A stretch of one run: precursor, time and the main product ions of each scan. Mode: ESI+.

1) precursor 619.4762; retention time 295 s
619.467	100
584.460	12
493.185	5
443.028	5
335.255	14
328.224	10
327.228	15
322.185	9
219.212	6
131.085	15

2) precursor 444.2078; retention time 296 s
444.204	8
387.140	4
355.069	9
341.018	64
328.145	5
282.167	6
267.002	17
207.033	5
147.065	27
73.047	100

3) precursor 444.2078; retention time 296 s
444.205	50
429.086	19
355.068	77
347.314	12
341.017	100
333.096	16
184.071	9
147.068	12
109.100	20
73.046	40

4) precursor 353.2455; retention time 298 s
353.241	100
317.244	36
267.112	31
265.254	17
196.122	48
195.116	24
147.113	26
107.068	18
89.056	31

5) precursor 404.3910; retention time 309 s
404.389	100
149.022	6
131.067	30
123.041	9
104.993	15
71.086	17

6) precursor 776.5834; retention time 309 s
776.579	16
758.560	7
610.982	5
550.027	6
477.176	4
306.165	15
222.088	8
185.074	11
184.073	100

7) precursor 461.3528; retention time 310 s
429.295	30
379.267	34
341.019	64
297.171	84
271.207	38
209.044	22
166.096	53
153.051	56
105.003	100
98.104	55

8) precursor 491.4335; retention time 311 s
475.008	19
474.944	22
400.984	33
385.118	30
266.060	26
255.119	22
206.121	19
166.093	100
165.089	93
79.054	23

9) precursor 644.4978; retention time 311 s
402.983	23
361.270	23
356.066	31
335.222	26
302.208	28
281.049	20
181.080	47
133.085	41
123.040	24
89.058	100

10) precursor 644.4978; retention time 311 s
644.495	100
609.444	48
567.064	21
534.998	37
517.452	44
359.259	61
341.015	45
335.256	38
251.201	55
89.061	30

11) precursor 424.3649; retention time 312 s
407.341	18
252.129	10
239.146	15
177.109	18
169.158	8
149.095	33
90.089	29
89.061	100

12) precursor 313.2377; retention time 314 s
313.234	100
296.330	7
295.071	9
146.095	14
95.087	22

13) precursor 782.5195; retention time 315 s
782.515	46
765.568	12
729.451	9
723.489	7
623.502	7
599.503	8
393.177	7
184.073	100
167.104	17
99.043	8

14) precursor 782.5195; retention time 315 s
782.513	100
773.472	7
765.553	3
764.514	8
701.479	5
701.188	4
477.300	12
390.308	5
184.073	64
75.045	17

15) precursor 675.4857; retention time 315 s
640.511	60
553.018	27
537.964	16
535.366	17
493.263	14
419.148	32
392.240	36
291.189	36
184.085	19
85.103	100

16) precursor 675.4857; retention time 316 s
595.417	29
594.942	29
568.056	62
565.321	43
553.027	44
436.097	45
417.029	34
416.029	30
395.281	38
123.079	100

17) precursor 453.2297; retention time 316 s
453.225	45
411.171	29
372.165	13
290.124	39
206.054	20
132.986	21
109.030	36
99.043	19
64.977	100

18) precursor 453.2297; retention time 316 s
453.223	100
330.246	15
180.113	7
147.117	27
101.057	28
64.979	85

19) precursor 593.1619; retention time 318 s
589.807	29
535.166	24
467.390	12
429.089	72
400.988	22
371.099	16
355.067	100
285.130	30
281.055	33
101.115	71

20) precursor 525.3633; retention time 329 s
371.220	25
313.185	49
286.152	100
267.160	51
264.196	35
199.148	52
176.114	45
89.058	95
72.089	97

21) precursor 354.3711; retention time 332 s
354.373	100
266.991	17
125.059	12
122.106	8
115.072	9
73.046	11

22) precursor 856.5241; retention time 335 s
856.515	100
838.621	4
798.582	4
774.506	11
753.520	8
752.517	6
574.374	5
283.016	6
207.998	21
81.032	14

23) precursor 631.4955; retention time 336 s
631.489	100
613.491	9
525.097	5
337.270	8
272.967	8
239.124	16
210.121	12
145.101	16
125.093	16

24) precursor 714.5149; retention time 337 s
714.505	100
654.165	13
617.508	10
547.131	9
415.029	5
337.275	9
314.340	8
263.240	5
195.116	7
184.075	12

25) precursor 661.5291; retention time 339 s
661.530	18
643.572	8
535.465	8
405.301	6
399.166	9
299.258	8
225.159	14
195.121	8
184.073	100

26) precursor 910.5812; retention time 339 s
853.558	14
852.555	100
651.535	11
650.520	24
489.051	13
429.089	15
355.069	12
282.053	6
281.050	14
184.073	60

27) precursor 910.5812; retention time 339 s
853.557	26
852.552	100
651.531	17
650.524	33
637.091	10
505.085	12
429.089	10
371.100	9
355.071	14
184.073	11

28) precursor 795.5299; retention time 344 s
795.526	50
749.546	5
623.511	4
602.521	16
284.245	13
195.002	100
188.117	6
184.072	67

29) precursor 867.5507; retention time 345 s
809.440	7
808.436	31
701.453	5
581.311	7
476.001	6
284.250	15
259.156	7
185.077	52
184.073	100
124.994	14

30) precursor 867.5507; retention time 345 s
567.064	52
445.120	77
313.092	100
213.169	21
184.071	83
86.097	23
72.078	35

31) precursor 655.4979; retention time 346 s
655.490	100
400.978	13
399.104	11
375.251	14
339.288	5
337.274	16
320.233	7
313.268	14
301.179	19
109.101	8

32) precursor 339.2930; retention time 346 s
128.107	13
102.092	100
88.073	34
86.061	80

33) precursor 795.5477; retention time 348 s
680.563	9
639.513	9
623.506	14
619.534	15
401.417	17
195.003	14
185.078	16
184.072	100
86.098	15

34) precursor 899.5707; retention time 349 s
841.474	100
717.483	64
695.512	6
640.541	9
639.535	45
353.306	12
341.304	17
295.202	5
235.147	5
184.071	15

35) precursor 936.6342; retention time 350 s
879.576	8
878.567	100
795.472	6
677.541	12
309.279	24
307.177	8
283.027	8
239.147	6
184.073	51
177.112	12

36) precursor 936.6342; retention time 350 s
936.645	7
879.568	14
878.570	100
677.546	8
609.332	7
309.277	9
184.075	4
69.069	20

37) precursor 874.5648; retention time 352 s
874.566	66
816.558	9
815.472	11
787.444	7
482.312	19
464.314	6
429.089	15
405.242	7
254.197	7
184.074	100

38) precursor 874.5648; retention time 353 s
874.566	100
788.461	3
689.506	5
614.560	6
614.516	4
577.838	5
576.317	5
355.068	8
185.074	9
184.074	11

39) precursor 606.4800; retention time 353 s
606.479	15
589.479	3
431.387	6
320.070	11
177.125	6
76.075	100

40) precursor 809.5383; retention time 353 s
751.459	22
642.332	24
625.519	93
624.506	75
223.086	44
186.078	27
185.074	29
184.072	100
71.049	18
69.070	21

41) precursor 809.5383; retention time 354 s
792.656	14
766.449	16
669.497	28
652.516	14
625.518	100
624.508	73
415.043	18
197.019	15
186.076	22
83.086	23

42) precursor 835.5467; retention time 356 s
695.502	14
651.536	100

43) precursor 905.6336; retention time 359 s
831.568	18
830.569	56
646.557	16
629.544	33
628.533	100
627.531	31
600.510	13
204.185	20
184.075	29
81.071	21

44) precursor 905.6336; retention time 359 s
888.561	35
830.570	35
630.555	16
629.550	63
628.584	14
628.537	100
627.529	36
593.062	18
341.303	16
125.095	20

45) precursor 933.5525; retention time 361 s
933.545	39
852.548	100
793.483	10
763.176	29
656.568	8
351.221	13
286.989	12

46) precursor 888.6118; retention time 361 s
830.570	100
629.550	77
628.537	67
355.072	12
341.303	27
221.084	16
197.112	11
184.073	67
121.098	20
73.045	12

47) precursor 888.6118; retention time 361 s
831.571	25
830.572	72
629.549	100
628.538	59
429.083	19
355.072	8
341.303	7
281.051	16
245.230	8
135.077	10

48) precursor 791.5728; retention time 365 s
791.578	66
780.557	5
779.544	15
778.535	7
650.514	21
649.514	5
606.555	5
586.495	6
185.076	4
184.073	100

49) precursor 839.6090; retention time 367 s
782.571	27
781.560	76
781.474	66
698.518	24
655.563	67
654.553	100
494.383	17
188.113	24
184.074	72
86.098	31

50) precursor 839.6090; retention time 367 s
782.569	90
781.554	100
781.477	23
769.474	41
699.536	34
655.560	62
654.553	89
184.071	28
146.983	22
97.102	44

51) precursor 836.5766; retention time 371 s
749.504	52
652.537	21
651.536	58
447.115	27
445.115	15
431.087	40
356.075	10
185.076	72
184.073	100

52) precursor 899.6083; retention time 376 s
184.072	100
86.093	69

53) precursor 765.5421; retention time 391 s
765.532	8
625.516	100
528.302	4
341.302	6
325.319	4
135.079	7
81.071	7

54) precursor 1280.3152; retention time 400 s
475.342	19
445.122	24
429.092	20
371.099	100
355.069	95
341.016	42
281.050	20
221.082	26
189.093	20
113.059	22

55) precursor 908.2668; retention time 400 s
430.085	33
429.088	69
371.101	85
355.068	100
342.016	38
341.017	36
305.979	15
297.081	18
281.050	42
73.045	62

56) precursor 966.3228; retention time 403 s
642.590	10
452.525	19
445.121	36
429.090	23
371.098	22
355.068	100
283.047	17
281.050	21
277.175	16
221.084	21

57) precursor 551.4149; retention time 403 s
551.411	100
383.224	2
296.327	5
264.267	10
264.189	10
248.250	4
149.130	4
83.083	12
69.069	7

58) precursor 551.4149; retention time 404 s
551.411	100
534.530	4
264.267	13
161.131	8

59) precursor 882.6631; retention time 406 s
882.658	100
184.073	25
109.100	6

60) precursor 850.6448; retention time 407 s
850.635	100
791.631	8
747.561	5
667.460	8
371.098	14
297.079	7
222.084	3
184.073	21

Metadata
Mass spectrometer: 6560 Q-TOF LC/MS
Study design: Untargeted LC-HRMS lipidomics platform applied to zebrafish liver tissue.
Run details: run type: pooled QC
Data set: Lipidomics of zebrafish liver tissues
Accession: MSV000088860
